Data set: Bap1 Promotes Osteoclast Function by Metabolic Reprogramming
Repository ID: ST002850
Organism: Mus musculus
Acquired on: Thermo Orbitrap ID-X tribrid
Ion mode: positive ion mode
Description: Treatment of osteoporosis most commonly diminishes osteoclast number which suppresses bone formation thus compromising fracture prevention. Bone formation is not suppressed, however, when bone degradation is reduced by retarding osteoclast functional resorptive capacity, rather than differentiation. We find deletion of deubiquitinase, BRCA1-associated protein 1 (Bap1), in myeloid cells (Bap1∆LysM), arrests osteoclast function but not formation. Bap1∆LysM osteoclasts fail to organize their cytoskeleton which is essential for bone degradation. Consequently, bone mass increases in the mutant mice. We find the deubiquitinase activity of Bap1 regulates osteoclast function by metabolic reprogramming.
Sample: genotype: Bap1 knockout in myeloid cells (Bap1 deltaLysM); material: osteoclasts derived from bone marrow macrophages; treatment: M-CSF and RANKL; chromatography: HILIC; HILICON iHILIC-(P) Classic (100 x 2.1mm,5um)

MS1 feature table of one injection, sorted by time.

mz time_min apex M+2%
419.552 4.73 5.2e4 -
127.050 4.73 5.0e4 -
138.055 4.73 4.2e4 -
116.074 4.73 3.7e4 -
662.061 4.73 3.2e4 -
410.111 4.73 2.7e4 -
117.068 4.73 2.6e4 -
88.064 4.73 2.4e4 -
144.066 4.73 2.4e4 -
876.071 4.73 2.2e4 -
126.055 4.73 2.2e4 -
712.567 4.73 1.9e4 -
552.559 4.73 1.9e4 -
118.088 4.73 1.7e4 -
664.058 4.73 1.4e4 -
429.763 4.73 1.0e4 -
98.060 4.73 1.0e4 -
79.673 4.73 1.0e4 -
315.166 4.73 1.0e4 -
129.066 4.73 1.0e4 -
203.049 4.73 9.9e3 -
111.081 4.73 8.7e3 -
548.066 4.73 7.6e3 -
285.036 4.73 7.6e3 -
155.081 4.73 7.2e3 -
179.107 4.73 7.1e3 -
157.097 4.73 6.9e3 -
95.086 4.73 5.2e3 -
116.074 4.75 6.5e4 -
550.063 4.75 6.4e4 -
321.112 4.75 4.6e4 -
194.070 4.75 3.8e4 -
384.097 4.75 3.7e4 -
874.073 4.75 3.7e4 -
603.066 4.75 3.5e4 -
549.065 4.75 2.4e4 -
183.035 4.75 2.3e4 -
131.082 4.75 1.9e4 -
617.279 4.75 1.8e4 -
373.256 4.75 1.4e4 -
525.558 4.75 1.2e4 -
78.786 4.75 9.9e3 -
185.092 4.75 9.4e3 -
722.053 4.75 8.7e3 -
90.061 4.75 7.8e3 -
373.118 4.78 6.6e4 -
435.209 4.78 2.5e4 -
71.037 4.78 2.3e4 -
141.067 4.78 1.6e4 -
124.040 4.78 1.2e4 -
348.176 4.78 1.1e4 -
474.303 4.78 1.0e4 -
142.086 4.78 7.9e3 -
552.060 4.81 1.6e5 -
339.048 4.81 1.2e5 -
232.044 4.81 9.9e4 -
555.056 4.81 8.4e4 -
418.554 4.81 4.5e4 -
420.551 4.81 4.4e4 -
312.547 4.81 2.6e4 -
714.898 4.81 2.3e4 -
249.070 4.81 1.9e4 -
239.212 4.81 1.8e4 -
346.038 4.81 1.7e4 -
470.558 4.81 1.6e4 -
611.054 4.81 1.5e4 -
553.059 4.84 1.6e5 -
554.057 4.84 1.4e5 -
742.907 4.84 9.7e4 -
605.063 4.84 8.7e4 -
230.047 4.84 7.8e4 -
378.133 4.84 7.7e4 -
445.055 4.84 6.4e4 -
556.054 4.84 6.1e4 -
337.051 4.84 6.0e4 -
365.550 4.84 5.7e4 -
366.549 4.84 4.9e4 -
503.051 4.84 4.6e4 -
79.229 4.84 4.0e4 -
604.065 4.84 3.9e4 -
196.067 4.84 3.8e4 -
875.071 4.84 3.4e4 -
231.145 4.84 3.3e4 -
79.230 4.84 3.2e4 -
397.045 4.84 3.0e4 -
79.007 4.84 3.0e4 -
872.076 4.84 3.0e4 -
79.451 4.84 2.9e4 -
416.557 4.84 2.6e4 -
79.452 4.84 2.4e4 -
79.008 4.84 2.3e4 -
505.048 4.84 2.2e4 -
871.077 4.84 2.2e4 -
443.058 4.84 2.1e4 -
194.118 4.84 1.7e4 -
713.566 4.84 1.7e4 -
180.038 4.84 1.1e4 -
821.070 4.84 1.0e4 -
430.265 4.84 9.6e3 -
304.150 4.87 4.0e4 -
